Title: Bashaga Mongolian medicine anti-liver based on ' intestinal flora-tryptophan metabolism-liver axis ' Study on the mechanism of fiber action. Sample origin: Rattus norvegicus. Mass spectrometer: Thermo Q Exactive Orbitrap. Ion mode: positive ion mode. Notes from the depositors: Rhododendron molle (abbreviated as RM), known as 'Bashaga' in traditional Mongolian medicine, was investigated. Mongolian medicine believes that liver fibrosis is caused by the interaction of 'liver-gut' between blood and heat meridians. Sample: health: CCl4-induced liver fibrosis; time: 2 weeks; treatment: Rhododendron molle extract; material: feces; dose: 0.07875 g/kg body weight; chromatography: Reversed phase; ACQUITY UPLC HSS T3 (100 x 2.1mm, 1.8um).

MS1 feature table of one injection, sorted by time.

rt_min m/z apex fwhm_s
10.08 371.2953 8.3e5 11
10.08 437.3027 7.3e5 9
10.08 413.3050 7.2e5 9
10.08 833.4791 6.7e5 21
10.08 411.2871 6.2e5 11
10.08 129.0549 5.8e5 210
10.08 374.2721 5.2e5 15
10.08 445.2933 5.0e5 15
10.08 857.5629 4.1e5 15
10.08 836.0507 4.0e5 19
10.08 464.2838 3.0e5 15
10.08 475.2850 2.9e5 75
10.08 158.1904 2.6e5 47
10.08 412.2538 2.1e5 15
10.08 860.0377 2.1e5 15
10.12 380.3370 2.3e6 9
10.12 336.3108 1.4e6 11
10.12 297.2404 1.3e6 9
10.12 397.3433 1.0e6 11
10.12 415.3209 8.5e5 11
10.12 455.3143 8.3e5 17
10.12 531.3497 5.7e5 11
10.12 459.3458 5.4e5 17
10.12 813.5362 4.8e5 19
10.12 659.7685 3.6e5 24
10.12 661.7548 3.2e5 21
10.12 879.5745 3.0e5 17
10.12 114.1280 2.6e5 26
10.12 174.9568 2.3e5 26
10.12 499.3403 2.1e5 21
10.16 526.3951 2.6e6 11
10.16 421.3099 1.4e6 11
10.19 479.3133 2.3e6 15
10.19 376.2844 1.3e6 6
10.19 409.3461 1.3e6 9
10.19 335.1514 1.1e6 9
10.19 495.3443 8.5e5 19
10.19 112.5199 7.0e5 13
10.19 791.5235 5.0e5 17
10.19 835.5487 4.1e5 19
